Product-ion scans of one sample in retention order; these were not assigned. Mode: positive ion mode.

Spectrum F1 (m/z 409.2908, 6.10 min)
- 111.069 <41>
- 141.085 <37>
- 183.048 <40>
- 184.069 <46>
- 197.126 <39>
- 204.094 <41>
- 209.121 <114>
- 249.123 <40>
- 249.147 <40>
- 281.135 <75>
- 300.069 <39>
- 310.214 <50>
- 317.169 <36>
- 335.180 <73>
- 337.238 <33>
- 341.184 <79>
- 341.209 <101>
- 347.214 <37>
- 349.233 <48>
- 353.181 <51>
- 362.222 <37>
- 373.305 <36>
- 393.248 <76>
- 407.270 <48>
- 409.288 <999>

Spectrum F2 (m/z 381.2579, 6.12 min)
- 105.069 <68>
- 116.990 <38>
- 130.070 <36>
- 134.065 <39>
- 171.121 <39>
- 204.131 <46>
- 209.107 <52>
- 223.126 <100>
- 279.267 <38>
- 280.163 <38>
- 288.104 <43>
- 288.223 <37>
- 335.172 <78>
- 335.197 <111>
- 336.182 <40>
- 338.162 <45>
- 347.209 <42>
- 348.211 <36>
- 351.206 <36>
- 353.147 <37>
- 353.216 <53>
- 378.248 <37>
- 379.241 <198>
- 379.349 <38>
- 381.257 <999>

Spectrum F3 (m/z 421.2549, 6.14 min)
- 154.005 <37>
- 167.085 <41>
- 184.074 <68>
- 196.147 <42>
- 221.030 <42>
- 247.092 <36>
- 250.123 <39>
- 250.150 <50>
- 275.178 <32>
- 321.152 <39>
- 321.178 <47>
- 329.206 <80>
- 330.195 <45>
- 335.198 <76>
- 337.202 <119>
- 351.233 <32>
- 353.202 <104>
- 363.221 <41>
- 373.217 <38>
- 374.246 <45>
- 388.262 <33>
- 389.213 <89>
- 421.251 <999>

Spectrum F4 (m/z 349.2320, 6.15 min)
- 100.965 <21>
- 177.127 <22>
- 195.064 <22>
- 195.102 <35>
- 202.013 <22>
- 209.117 <72>
- 235.132 <22>
- 251.066 <28>
- 275.204 <22>
- 347.184 <23>
- 349.234 <999>

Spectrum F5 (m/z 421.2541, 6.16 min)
- 104.107 <51>
- 121.096 <107>
- 151.034 <52>
- 153.124 <51>
- 219.146 <56>
- 329.194 <50>
- 337.201 <160>
- 351.183 <166>
- 355.213 <98>
- 363.216 <96>
- 366.244 <50>
- 369.187 <111>
- 388.247 <100>
- 391.237 <55>
- 421.254 <999>

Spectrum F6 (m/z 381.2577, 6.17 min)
- 107.053 <55>
- 109.054 <59>
- 111.032 <67>
- 121.099 <118>
- 145.086 <76>
- 149.123 <86>
- 175.116 <54>
- 225.107 <88>
- 236.150 <67>
- 239.112 <58>
- 267.150 <78>
- 277.199 <75>
- 289.252 <130>
- 337.210 <113>
- 346.194 <58>
- 347.208 <72>
- 347.250 <58>
- 356.198 <74>
- 379.197 <65>
- 379.234 <110>
- 379.365 <54>
- 381.253 <999>

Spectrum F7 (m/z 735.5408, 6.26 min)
- 349.231 <187>
- 350.237 <48>
- 409.290 <999>
- 410.294 <252>
- 411.296 <47>

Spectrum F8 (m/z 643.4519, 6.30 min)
- 317.206 <139>
- 318.209 <27>
- 349.232 <999>
- 350.236 <197>
- 351.240 <30>

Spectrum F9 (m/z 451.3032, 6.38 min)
- 95.044 <53>
- 110.053 <48>
- 111.075 <49>
- 135.111 <81>
- 146.069 <46>
- 164.020 <46>
- 176.153 <61>
- 177.123 <62>
- 182.084 <55>
- 193.121 <53>
- 221.136 <55>
- 222.897 <46>
- 257.114 <69>
- 269.137 <426>
- 270.138 <152>
- 281.130 <50>
- 290.094 <46>
- 335.261 <50>
- 337.158 <64>
- 349.237 <291>
- 350.234 <53>
- 393.162 <48>
- 449.234 <70>
- 451.300 <999>

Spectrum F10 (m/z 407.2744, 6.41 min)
- 105.059 <122>
- 134.999 <51>
- 135.117 <78>
- 184.066 <75>
- 186.018 <59>
- 232.999 <55>
- 295.242 <52>
- 304.163 <53>
- 326.078 <54>
- 347.225 <53>
- 349.225 <56>
- 349.248 <52>
- 374.206 <51>
- 404.306 <65>
- 407.268 <999>

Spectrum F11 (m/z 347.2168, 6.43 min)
- 95.048 <23>
- 95.084 <19>
- 109.080 <19>
- 110.104 <23>
- 120.067 <20>
- 123.111 <23>
- 125.094 <18>
- 131.082 <43>
- 165.135 <22>
- 173.104 <25>
- 182.132 <21>
- 196.141 <136>
- 202.113 <19>
- 210.150 <18>
- 233.089 <19>
- 270.025 <19>
- 281.105 <19>
- 316.212 <19>
- 345.208 <28>
- 347.217 <999>

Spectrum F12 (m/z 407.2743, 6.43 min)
- 135.006 <84>
- 137.089 <55>
- 145.096 <97>
- 151.107 <54>
- 173.130 <56>
- 179.079 <56>
- 184.071 <66>
- 193.082 <57>
- 225.043 <83>
- 261.178 <65>
- 264.272 <64>
- 285.165 <56>
- 339.176 <55>
- 341.195 <62>
- 342.210 <89>
- 360.213 <68>
- 360.261 <97>
- 376.258 <79>
- 378.263 <55>
- 407.273 <999>

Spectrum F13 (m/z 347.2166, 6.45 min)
- 97.097 <56>
- 98.101 <32>
- 107.073 <38>
- 109.100 <32>
- 121.094 <35>
- 122.106 <35>
- 123.081 <39>
- 125.093 <55>
- 126.069 <35>
- 139.021 <33>
- 157.119 <54>
- 171.096 <42>
- 182.129 <32>
- 184.065 <35>
- 193.156 <38>
- 196.136 <141>
- 204.142 <43>
- 232.143 <32>
- 247.067 <38>
- 253.252 <32>
- 261.102 <34>
- 290.102 <36>
- 316.222 <55>
- 345.201 <79>
- 345.252 <37>
- 347.213 <999>

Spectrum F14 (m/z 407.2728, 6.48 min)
- 183.062 <18>
- 198.044 <17>
- 209.109 <67>
- 213.130 <20>
- 217.084 <21>
- 220.107 <23>
- 221.148 <37>
- 263.125 <29>
- 264.136 <29>
- 290.214 <24>
- 307.181 <113>
- 308.148 <28>
- 308.186 <21>
- 317.164 <18>
- 341.178 <17>
- 341.208 <39>
- 342.199 <23>
- 351.248 <18>
- 355.232 <34>
- 366.206 <26>
- 367.233 <19>
- 407.273 <999>

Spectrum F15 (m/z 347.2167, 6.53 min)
- 109.098 <41>
- 123.075 <27>
- 125.088 <42>
- 132.093 <25>
- 189.051 <30>
- 196.126 <28>
- 247.079 <27>
- 253.076 <23>
- 316.174 <36>
- 316.231 <27>
- 317.219 <29>
- 329.212 <142>
- 347.217 <999>

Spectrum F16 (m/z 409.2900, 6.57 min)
- 151.105 <50>
- 177.141 <43>
- 209.114 <43>
- 216.180 <43>
- 218.128 <43>
- 221.145 <76>
- 224.063 <44>
- 234.126 <43>
- 264.261 <71>
- 295.153 <47>
- 341.237 <47>
- 349.194 <55>
- 367.229 <42>
- 375.265 <46>
- 379.017 <43>
- 391.166 <59>
- 393.265 <64>
- 407.274 <570>
- 409.288 <999>

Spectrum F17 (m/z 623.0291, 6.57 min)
- 168.000 <38>
- 247.935 <42>
- 268.201 <33>
- 274.931 <40>
- 287.944 <40>
- 288.926 <36>
- 289.944 <69>
- 290.924 <79>
- 292.925 <35>
- 311.944 <38>
- 329.963 <54>
- 331.953 <103>
- 332.949 <41>
- 333.950 <46>
- 344.213 <65>
- 351.247 <57>
- 351.957 <89>
- 353.955 <85>
- 391.977 <74>
- 393.970 <245>
- 395.960 <37>
- 413.975 <119>
- 414.953 <33>
- 415.970 <116>
- 455.992 <135>
- 457.989 <53>
- 475.990 <303>
- 477.991 <299>
- 478.967 <59>
- 478.995 <68>
- 540.007 <917>
- 541.005 <110>
- 557.924 <46>
- 558.018 <328>
- 559.017 <53>
- 623.033 <999>

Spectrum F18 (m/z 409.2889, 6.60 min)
- 95.078 <58>
- 125.000 <58>
- 148.069 <48>
- 149.137 <51>
- 177.126 <69>
- 185.073 <51>
- 189.007 <58>
- 236.133 <48>
- 251.103 <52>
- 277.207 <47>
- 295.180 <64>
- 318.144 <48>
- 344.216 <105>
- 347.210 <86>
- 375.247 <62>
- 375.270 <72>
- 378.180 <51>
- 379.175 <94>
- 393.263 <83>
- 407.284 <231>
- 409.287 <999>

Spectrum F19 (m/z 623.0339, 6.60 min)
- 125.982 <38>
- 247.929 <57>
- 268.982 <40>
- 269.940 <52>
- 274.927 <58>
- 287.946 <52>
- 289.941 <69>
- 290.929 <74>
- 291.943 <47>
- 292.917 <39>
- 311.946 <58>
- 331.956 <176>
- 333.944 <57>
- 344.225 <85>
- 349.944 <41>
- 351.958 <81>
- 352.946 <51>
- 353.955 <80>
- 354.944 <46>
- 371.968 <45>
- 373.966 <41>
- 393.972 <249>
- 413.969 <148>
- 415.971 <172>
- 455.991 <233>
- 457.966 <65>
- 457.991 <75>
- 475.994 <257>
- 477.985 <444>
- 478.990 <64>
- 495.992 <39>
- 540.004 <999>
- 541.021 <94>
- 557.906 <40>
- 558.013 <326>
- 623.033 <955>

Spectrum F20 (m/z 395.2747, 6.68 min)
- 121.087 <51>
- 151.113 <54>
- 172.106 <46>
- 187.128 <49>
- 230.927 <47>
- 238.114 <47>
- 332.111 <54>
- 359.233 <57>
- 377.203 <90>
- 378.201 <84>
- 393.254 <171>
- 395.272 <999>

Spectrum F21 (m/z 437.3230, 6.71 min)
- 119.090 <38>
- 125.096 <45>
- 195.091 <38>
- 207.218 <50>
- 225.078 <45>
- 261.221 <43>
- 295.130 <41>
- 346.223 <44>
- 377.272 <59>
- 379.282 <55>
- 395.268 <62>
- 396.271 <45>
- 437.321 <999>

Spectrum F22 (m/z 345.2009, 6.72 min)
- 109.101 <41>
- 119.086 <34>
- 149.126 <40>
- 202.085 <37>
- 237.080 <32>
- 247.059 <40>
- 311.200 <40>
- 345.200 <999>

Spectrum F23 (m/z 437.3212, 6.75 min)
- 112.112 <60>
- 154.985 <53>
- 176.121 <52>
- 195.104 <78>
- 203.101 <86>
- 237.149 <119>
- 248.227 <54>
- 249.144 <53>
- 251.197 <63>
- 267.167 <64>
- 335.198 <54>
- 337.214 <78>
- 371.253 <57>
- 374.232 <73>
- 377.256 <81>
- 379.230 <55>
- 390.317 <51>
- 395.272 <242>
- 421.289 <57>
- 435.300 <112>
- 437.319 <999>

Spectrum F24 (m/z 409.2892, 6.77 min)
- 101.057 <99>
- 107.072 <49>
- 111.083 <58>
- 125.952 <49>
- 137.097 <49>
- 175.133 <69>
- 184.070 <95>
- 199.091 <52>
- 239.124 <54>
- 240.134 <46>
- 251.128 <49>
- 264.261 <56>
- 282.149 <46>
- 292.184 <52>
- 322.221 <144>
- 323.245 <212>
- 324.249 <62>
- 335.181 <58>
- 341.219 <54>
- 343.226 <72>
- 349.226 <49>
- 351.262 <56>
- 376.264 <61>
- 393.265 <54>
- 407.271 <168>
- 409.291 <999>

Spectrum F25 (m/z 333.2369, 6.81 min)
- 105.063 <20>
- 135.113 <32>
- 165.053 <24>
- 194.127 <25>
- 199.145 <21>
- 208.092 <21>
- 225.096 <28>
- 273.179 <21>
- 275.102 <21>
- 277.139 <20>
- 285.145 <21>
- 317.164 <40>
- 331.220 <50>
- 333.238 <999>

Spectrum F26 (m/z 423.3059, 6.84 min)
- 146.979 <108>
- 177.124 <46>
- 185.070 <58>
- 189.126 <62>
- 197.160 <47>
- 225.111 <75>
- 264.191 <51>
- 279.159 <48>
- 281.131 <62>
- 305.162 <63>
- 321.147 <56>
- 329.196 <48>
- 362.274 <45>
- 365.180 <55>
- 407.233 <72>
- 407.281 <135>
- 421.230 <150>
- 423.305 <999>

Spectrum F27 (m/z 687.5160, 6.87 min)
- 333.237 <791>
- 334.239 <177>
- 335.247 <27>
- 377.263 <999>
- 378.267 <209>
- 379.272 <33>

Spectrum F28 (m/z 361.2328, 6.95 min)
- 96.092 <36>
- 142.980 <35>
- 147.109 <38>
- 209.082 <44>
- 209.111 <105>
- 260.167 <35>
- 279.168 <41>
- 335.174 <42>
- 337.204 <41>
- 351.180 <60>
- 359.197 <36>
- 361.233 <999>

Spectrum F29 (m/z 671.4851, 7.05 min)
- 209.114 <53>
- 331.222 <188>
- 332.224 <37>
- 363.248 <999>
- 364.251 <227>
- 365.254 <37>

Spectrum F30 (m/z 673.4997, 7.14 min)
- 331.223 <189>
- 332.228 <46>
- 363.247 <352>
- 364.252 <90>
- 365.263 <999>
- 366.267 <217>
- 367.278 <106>

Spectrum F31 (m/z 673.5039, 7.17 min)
- 209.117 <26>
- 331.222 <244>
- 332.225 <85>
- 333.234 <43>
- 361.275 <42>
- 363.174 <29>
- 363.248 <311>
- 364.247 <57>
- 365.167 <25>
- 365.264 <999>
- 366.266 <237>
- 367.280 <67>

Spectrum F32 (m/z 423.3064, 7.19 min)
- 121.065 <43>
- 124.078 <45>
- 146.979 <42>
- 176.060 <45>
- 196.122 <46>
- 206.155 <54>
- 207.138 <46>
- 218.189 <44>
- 276.215 <47>
- 278.201 <44>
- 305.179 <48>
- 322.148 <45>
- 322.239 <131>
- 323.236 <76>
- 353.255 <104>
- 366.266 <44>
- 389.310 <47>
- 421.265 <142>
- 423.307 <999>

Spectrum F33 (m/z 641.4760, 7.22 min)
- 331.222 <329>
- 332.228 <77>
- 333.238 <999>
- 334.242 <149>

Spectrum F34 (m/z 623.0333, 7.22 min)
- 125.987 <40>
- 247.926 <41>
- 269.932 <42>
- 274.934 <44>
- 281.115 <48>
- 289.941 <93>
- 291.945 <71>
- 311.934 <45>
- 329.952 <58>
- 331.954 <128>
- 333.953 <55>
- 351.953 <77>
- 352.941 <69>
- 353.962 <47>
- 354.952 <49>
- 373.965 <49>
- 393.968 <198>
- 395.967 <60>
- 411.978 <48>
- 413.978 <146>
- 415.972 <154>
- 455.987 <202>
- 457.969 <47>
- 475.991 <246>
- 477.921 <45>
- 477.992 <387>
- 478.973 <47>
- 540.004 <929>
- 541.004 <158>
- 558.012 <320>
- 559.017 <62>
- 620.390 <66>
- 620.427 <49>
- 621.378 <68>
- 621.417 <61>
- 623.032 <999>

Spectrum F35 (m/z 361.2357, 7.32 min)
- 168.149 <44>
- 177.079 <43>
- 328.214 <47>
- 329.207 <56>
- 330.204 <56>
- 337.193 <58>
- 361.232 <999>

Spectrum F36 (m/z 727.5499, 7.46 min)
- 209.113 <39>
- 359.254 <106>
- 360.258 <24>
- 391.279 <999>
- 392.284 <274>
- 393.290 <50>

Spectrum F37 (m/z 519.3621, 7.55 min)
- 117.066 <29>
- 137.066 <28>
- 145.102 <28>
- 155.098 <30>
- 177.053 <31>
- 208.084 <30>
- 209.114 <48>
- 211.095 <55>
- 224.119 <87>
- 225.067 <29>
- 225.125 <76>
- 226.101 <32>
- 239.121 <66>
- 262.146 <32>
- 266.135 <29>
- 305.196 <32>
- 331.219 <42>
- 332.243 <31>
- 333.236 <135>
- 349.177 <32>
- 389.269 <36>
- 390.256 <30>
- 393.281 <42>
- 502.340 <29>
- 517.311 <87>
- 517.351 <93>
- 519.364 <999>

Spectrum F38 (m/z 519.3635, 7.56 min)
- 133.089 <19>
- 145.101 <34>
- 149.098 <22>
- 149.124 <18>
- 153.041 <21>
- 209.113 <117>
- 211.097 <42>
- 224.123 <52>
- 226.075 <24>
- 239.123 <80>
- 261.144 <42>
- 277.224 <22>
- 331.228 <43>
- 333.211 <46>
- 333.239 <81>
- 334.229 <68>
- 335.256 <32>
- 374.154 <19>
- 389.257 <56>
- 420.283 <21>
- 444.322 <23>
- 451.315 <19>
- 487.354 <20>
- 517.341 <88>
- 519.364 <999>

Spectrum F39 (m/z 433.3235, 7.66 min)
- 95.077 <45>
- 109.103 <75>
- 119.076 <41>
- 137.097 <58>
- 151.110 <51>
- 175.136 <67>
- 184.062 <40>
- 207.158 <41>
- 209.114 <44>
- 239.128 <141>
- 303.219 <116>
- 331.223 <280>
- 332.226 <67>
- 333.230 <53>
- 376.285 <40>
- 401.297 <51>
- 417.275 <44>
- 431.279 <95>
- 431.323 <99>
- 433.323 <999>

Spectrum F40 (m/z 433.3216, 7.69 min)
- 97.101 <25>
- 107.071 <24>
- 110.110 <20>
- 119.076 <42>
- 145.105 <24>
- 153.084 <30>
- 192.969 <22>
- 219.147 <25>
- 225.122 <20>
- 239.123 <241>
- 240.117 <33>
- 316.273 <21>
- 331.226 <159>
- 332.218 <66>
- 333.182 <24>
- 333.240 <74>
- 334.221 <24>
- 346.269 <25>
- 400.296 <20>
- 401.280 <21>
- 401.321 <26>
- 416.338 <21>
- 431.312 <40>
- 433.324 <999>

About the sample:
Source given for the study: animalia
MS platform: maXis
Preparation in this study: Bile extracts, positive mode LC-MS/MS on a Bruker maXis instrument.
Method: positive mode LC-MS/MS, maXis
Material: bile
Study: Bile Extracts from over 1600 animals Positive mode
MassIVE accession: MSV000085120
